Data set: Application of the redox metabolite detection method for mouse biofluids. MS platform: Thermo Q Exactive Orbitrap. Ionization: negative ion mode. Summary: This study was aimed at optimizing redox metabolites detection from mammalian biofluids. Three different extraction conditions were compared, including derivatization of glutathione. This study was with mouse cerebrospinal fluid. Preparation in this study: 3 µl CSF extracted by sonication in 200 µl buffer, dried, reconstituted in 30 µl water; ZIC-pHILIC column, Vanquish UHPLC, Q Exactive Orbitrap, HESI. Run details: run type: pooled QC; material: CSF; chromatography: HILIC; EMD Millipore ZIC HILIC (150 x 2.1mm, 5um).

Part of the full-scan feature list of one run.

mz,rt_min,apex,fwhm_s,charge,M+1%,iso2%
121.030,0.91,3.3e5,27,-,-,-
115.077,0.93,3.8e5,15,-,-,-
135.972,0.98,9.8e5,20,-,-,-
94.981,1.06,2.5e6,9,-,-,-
135.971,1.13,1.0e6,21,-,-,-
94.981,1.18,2.4e6,6,-,-,-
115.077,1.21,3.8e5,17,-,-,-
121.030,1.36,3.2e5,8,-,-,-
91.022,1.38,9.0e5,18,-,-,-
135.971,1.49,1.0e6,14,-,-,-
94.981,1.54,2.4e6,12,-,-,-
91.022,1.54,8.9e5,8,-,-,-
115.077,1.54,3.8e5,17,-,-,-
94.981,1.66,2.5e6,6,-,-,-
121.030,1.66,3.2e5,18,-,-,-
115.077,1.71,3.6e5,9,-,-,-
298.943,1.86,2.5e6,6,1,4,4
265.148,1.86,6.7e5,14,1,13,-
226.018,1.89,3.5e5,11,-,-,-
422.997,1.91,1.1e6,10,1,19,2
379.007,1.91,9.5e5,9,1,16,2
283.265,1.94,5.9e5,189,-,-,-
153.997,1.94,3.5e5,12,-,-,-
212.002,1.94,3.1e5,11,1,11,-
408.981,1.96,9.0e5,9,1,17,9
364.992,1.96,8.3e5,8,1,14,10
255.234,1.96,2.2e6,216,-,-,-
121.030,2.01,3.4e5,21,-,-,-
157.124,2.06,7.4e5,51,-,-,-
94.981,2.09,2.6e6,24,-,-,-
91.022,2.09,9.0e5,23,-,-,-
115.076,2.09,3.8e5,26,-,-,-
135.971,2.11,1.1e6,36,1,3,-
143.108,2.16,7.9e5,38,-,-,-
171.139,2.16,6.9e5,18,1,13,-
165.041,2.16,4.5e5,103,1,7,-
339.201,2.24,3.7e5,178,-,-,-
94.981,2.31,2.6e6,21,-,-,-
143.108,2.31,7.9e5,5,-,-,-
256.237,2.31,3.9e5,184,-,-,-
165.042,2.31,3.2e5,6,-,-,-
281.249,2.34,1.3e6,216,-,-,-
91.022,2.39,9.4e5,12,-,-,-
120.999,2.39,6.1e5,17,-,-,-
148.994,2.42,1.8e6,20,-,-,-
157.124,2.42,7.1e5,24,-,-,-
155.986,2.44,7.5e5,6,1,7,31
143.108,2.44,7.1e5,8,-,-,-
115.077,2.44,5.4e5,26,-,-,-
135.056,2.47,1.0e6,6,1,7,-
121.030,2.59,3.3e5,24,-,-,-
381.981,2.62,6.7e5,14,1,13,9
94.981,2.64,2.3e6,5,-,-,-
91.022,2.64,9.2e5,12,-,-,-
94.981,2.79,2.6e6,6,-,-,-
120.999,2.82,6.9e5,9,-,-,-
143.108,2.89,7.6e5,23,-,-,-
121.000,2.97,6.8e5,6,-,-,-
115.077,2.97,3.8e5,6,-,-,-
157.124,2.99,7.0e5,23,-,-,-
148.995,3.02,2.1e6,18,1,8,-
157.015,3.02,1.8e6,12,1,7,-
121.000,3.04,7.9e5,8,1,7,6
178.993,3.07,4.1e6,75,1,8,4
381.972,3.07,6.6e5,12,1,16,9
115.077,3.09,4.2e5,11,-,-,-
91.022,3.12,9.5e5,15,-,-,-
143.108,3.12,7.6e5,8,-,-,-
121.030,3.12,3.5e5,15,-,-,-
365.976,3.17,1.4e6,14,1,15,8
458.911,3.17,9.4e5,17,1,17,17
135.971,3.17,8.9e5,23,-,-,-
222.982,3.17,7.5e5,54,-,-,-
120.999,3.17,7.2e5,23,-,-,-
187.025,3.25,3.1e5,17,1,9,-
410.962,3.27,6.0e5,15,1,16,-
110.991,3.37,9.8e5,6,-,-,-
427.941,3.39,3.5e6,17,-,-,-
338.959,3.39,5.2e5,14,-,-,-
428.933,3.40,2.7e6,18,-,-,-
94.981,3.40,2.6e6,11,-,-,-
107.992,3.40,4.0e5,11,-,-,-
219.176,3.42,1.7e6,228,-,-,-
157.124,3.42,8.0e5,64,-,-,-
183.067,3.42,3.2e5,14,1,10,-
154.964,3.45,2.0e6,19,1,6,10
228.952,3.45,1.2e6,19,1,6,9
91.022,3.45,1.0e6,10,-,-,-
126.969,3.45,7.6e5,14,-,-,-
124.994,3.45,3.6e5,6,1,6,-
426.939,3.47,2.1e7,18,-,-,-
292.965,3.47,7.8e5,17,1,14,13
184.962,3.47,5.3e6,19,1,7,10
429.937,3.47,4.2e5,18,-,-,-
143.108,3.50,8.3e5,82,-,-,-
153.993,3.50,4.6e5,13,-,-,-
138.986,3.52,1.1e7,6,-,-,-
122.991,3.52,2.0e6,10,-,-,-
110.991,3.52,1.7e6,6,-,-,-
199.171,3.52,5.9e5,228,-,-,-
94.981,3.55,2.8e6,21,-,-,-
135.030,3.57,3.5e5,39,-,-,-
185.010,3.59,6.9e5,16,-,-,-
394.932,3.59,6.3e5,5,-,-,-
257.964,3.59,5.5e5,4,-,-,-
394.932,3.69,9.7e5,5,-,-,-
258.012,3.69,4.7e5,4,-,-,-
257.871,3.69,4.1e5,3,-,-,-
257.955,3.69,3.7e5,6,-,-,-
259.000,3.69,3.5e5,4,-,-,-
394.757,3.69,3.3e5,4,-,-,-
124.987,3.72,3.6e5,12,-,-,-
193.008,3.74,1.1e6,97,-,-,-
398.969,3.74,9.4e5,18,-,-,-
228.979,3.74,6.7e5,20,-,-,-
309.985,3.74,5.8e5,20,-,-,-
262.989,3.74,3.9e5,16,-,-,-
243.986,3.74,3.3e5,7,-,-,-
139.990,3.77,4.5e6,10,-,-,-
153.992,3.77,1.9e6,4,-,-,-
124.994,3.77,1.6e6,12,-,-,-
256.974,3.77,6.4e5,4,-,-,-
214.988,3.77,5.6e5,21,-,-,-
813.929,3.77,5.2e5,32,-,-,-
184.023,3.77,4.0e5,10,-,-,-
395.175,3.77,3.9e5,5,-,-,-
110.991,3.79,6.9e6,13,-,-,-
231.990,3.79,4.6e6,21,-,-,-
198.991,3.79,1.7e6,22,-,-,-
257.964,3.79,1.2e6,6,-,-,-
215.995,3.79,9.1e5,23,-,-,-
139.986,3.79,8.3e5,16,-,-,-
212.985,3.79,5.0e5,15,-,-,-
261.518,3.81,3.7e5,13,-,-,-
138.986,3.81,6.8e7,13,-,-,-
229.987,3.81,5.7e7,21,-,-,-
152.989,3.81,4.0e7,13,-,-,-
790.945,3.81,3.1e7,21,1,34,22
169.992,3.81,2.1e7,13,1,8,-
122.991,3.81,9.0e6,7,-,-,-
260.981,3.81,6.5e6,20,-,-,-
257.960,3.81,5.5e6,4,-,-,-
257.968,3.81,4.5e6,15,-,-,-
257.994,3.81,4.0e6,6,-,-,-
140.982,3.81,3.5e6,12,1,9,-
107.992,3.81,2.3e6,22,-,-,-
257.950,3.81,1.7e6,3,-,-,-
258.020,3.81,1.6e6,5,-,-,-
812.926,3.81,1.5e6,34,-,-,-
203.995,3.81,1.3e6,23,-,-,-
257.935,3.81,1.1e6,4,-,-,-
277.976,3.81,1.1e6,21,-,-,-
258.034,3.81,1.1e6,3,-,-,-
87.885,3.81,1.0e6,19,-,-,-
257.940,3.81,9.8e5,4,-,-,-
135.987,3.81,8.8e5,21,-,-,-
201.002,3.81,7.9e5,19,-,-,-
87.884,3.81,7.6e5,21,-,-,-
98.743,3.81,7.4e5,26,-,-,-
282.253,3.81,4.6e5,12,-,-,-
173.007,3.81,3.9e5,9,-,-,-
814.926,3.81,3.8e5,6,-,-,-
229.017,3.81,3.7e5,14,-,-,-
78.906,3.81,3.4e5,21,-,-,-
394.967,3.83,4.4e8,23,1,17,8
276.989,3.83,1.6e6,23,-,-,-
398.957,3.83,6.5e5,21,-,-,-
306.986,3.84,5.2e7,22,1,13,10
153.997,3.84,3.4e7,23,1,7,5
350.977,3.84,1.5e7,21,-,-,-
213.992,3.84,2.4e6,22,-,-,-
205.987,3.84,2.0e6,23,-,-,-
199.983,3.84,1.3e6,19,-,-,-
216.979,3.84,1.1e6,23,-,-,-
217.987,3.84,1.1e6,21,-,-,-
416.949,3.84,9.5e5,31,-,-,-
226.010,3.84,7.5e5,7,-,-,-
175.010,3.84,7.4e5,22,-,-,-
225.998,3.84,6.7e5,10,-,-,-
232.994,3.84,6.1e5,19,-,-,-
134.008,3.84,6.0e5,15,-,-,-
301.013,3.84,5.9e5,11,-,-,-
201.022,3.84,5.2e5,19,-,-,-
241.975,3.84,4.8e5,9,-,-,-
303.976,3.86,8.5e6,21,1,17,1
244.974,3.86,1.4e6,18,-,-,-
257.982,3.86,5.7e8,21,1,13,9
197.987,3.86,2.2e7,23,-,-,-
273.977,3.86,1.1e7,21,1,16,12
230.991,3.86,7.2e6,21,-,-,-
260.993,3.86,4.5e6,21,1,14,-
261.981,3.86,4.4e6,21,1,14,-
394.993,3.86,4.3e6,21,-,-,-
227.006,3.86,3.6e6,18,1,12,-
138.020,3.86,3.4e6,22,-,-,-
395.002,3.86,3.1e6,6,1,15,-
199.010,3.86,3.0e6,22,1,15,-
154.985,3.86,1.7e6,23,-,-,-
230.982,3.86,1.6e6,15,-,-,-
204.979,3.86,1.3e6,21,-,-,-
138.981,3.86,1.1e6,10,-,-,-
321.986,3.86,1.1e6,23,-,-,-
394.918,3.86,9.9e5,4,-,-,-
245.983,3.86,9.8e5,14,-,-,-
151.982,3.86,9.4e5,23,-,-,-
171.016,3.86,9.4e5,18,-,-,-
123.995,3.86,6.5e5,22,-,-,-
185.970,3.86,6.4e5,22,-,-,-
205.975,3.86,4.2e5,22,-,-,-
202.988,3.86,4.0e5,12,-,-,-
112.987,3.86,3.7e5,15,-,-,-
275.980,3.88,1.2e7,21,1,8,-
394.946,3.88,5.5e6,4,-,-,-
395.011,3.88,1.5e6,3,-,-,-
394.909,3.88,1.4e6,6,-,-,-
395.032,3.88,9.1e5,6,-,-,-
306.973,3.88,8.1e5,4,-,-,-
196.980,3.89,5.3e6,23,-,-,-
231.983,3.89,5.1e6,21,1,14,30
200.018,3.89,4.5e6,22,-,-,-
232.974,3.89,3.4e6,21,-,-,-
228.013,3.89,2.4e6,21,-,-,-
172.023,3.89,1.9e6,21,-,-,-
352.972,3.89,1.5e6,19,1,15,-
91.022,3.89,1.1e6,35,-,-,-
171.988,3.89,9.5e5,23,-,-,-
261.974,3.89,8.5e5,18,-,-,-
162.003,3.89,7.6e5,23,-,-,-
305.971,3.89,7.2e5,21,-,-,-
174.003,3.89,6.3e5,19,-,-,-
106.996,3.89,5.9e5,19,-,-,-
306.968,3.89,4.3e5,10,-,-,-
168.046,3.89,4.1e5,15,-,-,-
212.018,3.89,4.1e5,18,-,-,-
123.987,3.89,4.0e5,19,-,-,-
242.982,3.91,3.0e6,21,1,12,-
351.980,3.91,2.3e6,19,-,-,-
124.995,3.91,1.4e6,12,-,-,-
201.992,3.91,7.4e5,19,-,-,-
308.991,3.91,6.8e5,19,-,-,-
168.985,3.91,6.1e5,22,-,-,-
159.986,3.91,5.2e5,12,-,-,-
123.999,3.91,4.5e5,18,-,-,-
228.997,3.91,4.2e5,4,-,-,-
234.971,3.91,4.1e5,9,-,-,-
259.971,3.93,5.0e5,3,-,-,-
177.980,3.94,6.8e5,22,-,-,-
229.975,3.94,5.4e5,3,-,-,-
111.995,3.94,4.5e5,22,-,-,-
115.077,3.94,4.4e5,53,-,-,-
241.218,3.94,4.3e5,25,-,-,-
197.481,3.94,3.7e5,10,-,-,-
94.981,3.96,2.7e6,10,-,-,-
277.996,3.96,6.9e5,21,-,-,-
794.938,3.96,5.7e5,7,-,-,-
311.170,3.96,5.2e5,15,-,-,-
253.218,3.96,4.6e5,216,-,-,-
531.944,3.96,4.0e5,4,-,-,-
165.020,3.96,3.3e5,13,-,-,-
257.963,3.99,3.2e6,4,-,-,-
394.931,3.99,2.2e6,4,1,15,-
395.007,3.99,1.4e6,6,-,-,-
258.999,3.99,6.2e5,6,-,-,-
259.966,3.99,5.6e5,4,-,-,-
395.996,3.99,5.2e5,4,-,-,-
395.017,3.99,5.1e5,4,-,-,-
229.999,3.99,5.1e5,9,-,-,-
307.004,3.99,4.2e5,6,-,-,-
257.952,4.01,7.6e5,3,-,-,-
75.009,4.01,3.3e5,10,-,-,-
121.030,4.04,5.1e5,52,-,-,-
171.139,4.04,4.3e5,12,-,-,-
76.970,4.04,3.4e5,12,-,-,-
135.971,4.08,7.9e5,13,-,-,-
227.202,4.11,7.1e5,216,-,-,-
394.995,4.13,4.9e6,3,1,16,-
257.998,4.13,4.2e6,2,1,13,9
395.008,4.13,2.3e6,6,-,-,-
258.006,4.13,1.9e6,3,-,-,-
138.993,4.13,7.6e5,4,-,-,-
196.984,4.13,5.4e5,6,-,-,-
307.006,4.13,5.1e5,3,-,-,-
394.947,4.16,4.5e6,4,-,-,-
229.988,4.16,4.2e6,6,1,11,7
257.973,4.16,3.3e6,4,-,-,-
395.985,4.16,1.9e6,3,-,-,-
394.998,4.16,1.6e6,6,-,-,-
350.978,4.16,1.4e6,6,-,-,-
281.250,4.16,1.3e6,13,-,-,-
306.997,4.16,1.2e6,3,-,-,-
397.967,4.16,1.0e6,6,-,-,-
394.936,4.16,9.4e5,3,1,17,-
229.994,4.16,8.5e5,4,-,-,-
416.951,4.16,7.8e5,12,-,-,-
153.993,4.16,7.3e5,6,-,-,-
227.203,4.16,6.1e5,12,-,-,-
253.219,4.16,5.1e5,13,1,16,-
260.982,4.16,4.7e5,4,-,-,-
306.974,4.16,4.6e5,4,-,-,-
152.986,4.16,3.9e5,7,-,-,-
311.171,4.16,3.8e5,13,-,-,-
396.943,4.16,3.8e5,4,-,-,-
94.981,4.18,3.1e6,9,-,-,-
255.235,4.18,2.0e6,13,-,-,-
122.992,4.18,7.9e5,9,-,-,-
110.992,4.18,6.7e5,9,-,-,-
91.022,4.23,9.4e5,8,-,-,-
394.990,4.25,1.9e6,4,-,-,-
257.994,4.25,8.9e5,5,-,-,-
394.947,4.25,6.2e5,6,-,-,-
394.999,4.25,5.3e5,2,-,-,-
394.934,4.31,3.7e5,3,-,-,-
362.995,4.33,6.4e5,5,-,-,-
229.990,4.36,1.3e6,6,-,-,-
259.989,4.36,1.3e6,6,-,-,-
135.972,4.36,1.2e6,17,1,3,5
394.945,4.36,1.1e6,6,-,-,-
394.997,4.36,7.5e5,3,-,-,-
228.017,4.36,6.6e5,4,-,-,-
257.972,4.36,6.0e5,6,-,-,-
416.954,4.36,5.4e5,6,1,16,10
283.270,4.36,4.2e5,3,-,-,-
257.998,4.36,4.2e5,4,-,-,-
394.972,4.38,3.3e7,6,1,16,8
281.253,4.38,1.3e6,5,-,-,-
259.981,4.38,1.1e6,6,-,-,-
350.981,4.38,4.1e5,6,1,13,8
426.944,4.38,3.5e5,6,1,13,10
362.999,4.43,1.4e6,6,1,15,2
275.017,4.43,1.3e6,6,1,12,-
272.007,4.43,4.7e5,8,-,-,-
394.949,4.45,5.3e5,4,-,-,-
394.942,4.45,4.6e5,3,-,-,-
394.998,4.45,3.2e5,3,-,-,-
94.982,4.46,3.2e6,9,-,-,-
135.972,4.46,9.2e5,6,-,-,-
115.077,4.48,4.4e5,20,1,6,-
758.972,4.51,4.5e5,6,-,-,-
153.997,4.53,1.6e6,8,-,-,-
362.994,4.55,2.5e6,18,-,-,-
275.014,4.56,2.1e6,19,1,14,4
228.014,4.58,1.7e6,22,-,-,-
198.015,4.58,3.9e5,18,1,16,-
165.041,4.58,3.1e5,29,-,-,-
138.987,4.61,9.3e5,21,-,-,-
157.124,4.61,7.1e5,30,-,-,-
153.997,4.63,1.5e6,20,-,-,-
363.998,4.63,3.7e5,18,-,-,-
94.981,4.66,3.0e6,5,-,-,-
197.988,4.66,7.5e5,101,1,9,-
94.981,4.76,3.1e6,17,-,-,-
115.077,4.76,4.1e5,21,-,-,-
241.218,4.76,3.2e5,76,-,-,-
135.971,4.79,9.8e5,18,-,-,-
91.022,4.79,9.5e5,11,1,3,-
325.186,4.81,4.9e5,75,-,-,-
311.170,4.81,4.2e5,75,1,19,2
143.108,4.86,7.1e5,6,1,11,-
138.987,4.94,5.6e5,8,-,-,-
152.990,4.94,3.6e5,8,-,-,-
115.077,4.96,4.1e5,6,-,-,-
89.025,4.99,1.7e6,8,1,3,57
143.109,4.99,7.3e5,8,-,-,-
157.124,4.99,7.2e5,8,-,-,-
394.993,5.04,3.8e5,3,1,13,-
94.982,5.09,3.0e6,8,-,-,-
143.110,5.09,6.8e5,8,-,-,-
121.031,5.09,3.1e5,8,-,-,-
91.024,5.11,8.9e5,8,-,-,-
135.973,5.14,9.8e5,8,-,-,-
143.108,5.21,7.1e5,5,-,-,-
135.971,5.29,9.2e5,17,-,-,-
89.025,5.31,3.9e6,9,1,4,22
94.981,5.44,2.5e6,8,-,-,-
89.025,5.44,1.5e6,6,-,-,-
91.022,5.46,7.0e5,17,-,-,-
274.000,5.48,3.2e5,27,1,14,11
364.992,5.51,1.1e6,26,-,-,-
135.971,5.51,8.5e5,9,-,-,-
146.966,5.51,3.1e5,26,-,-,-
115.077,5.57,4.1e5,21,-,-,-
171.140,5.59,3.5e5,77,-,-,-
89.025,5.74,3.7e5,6,-,-,-
364.995,5.74,3.1e5,3,-,-,-
255.235,5.77,1.5e6,38,1,18,-
135.972,5.77,1.0e6,14,-,-,-
281.251,5.77,9.6e5,38,-,-,-
91.023,5.77,8.2e5,11,-,-,-
325.187,5.77,5.8e5,6,1,24,-
311.172,5.77,5.2e5,6,1,16,-
265.150,5.77,3.9e5,6,1,11,-
129.021,5.77,3.9e5,8,-,-,-
339.203,5.77,3.8e5,6,1,17,-
283.266,5.77,3.4e5,38,-,-,-
94.981,5.84,2.8e6,12,-,-,-
129.021,5.89,6.0e5,8,-,-,-
94.982,5.92,2.8e6,6,-,-,-
157.124,5.92,7.0e5,77,1,12,-
115.077,5.92,3.9e5,29,-,-,-
89.025,5.92,3.6e5,6,-,-,-
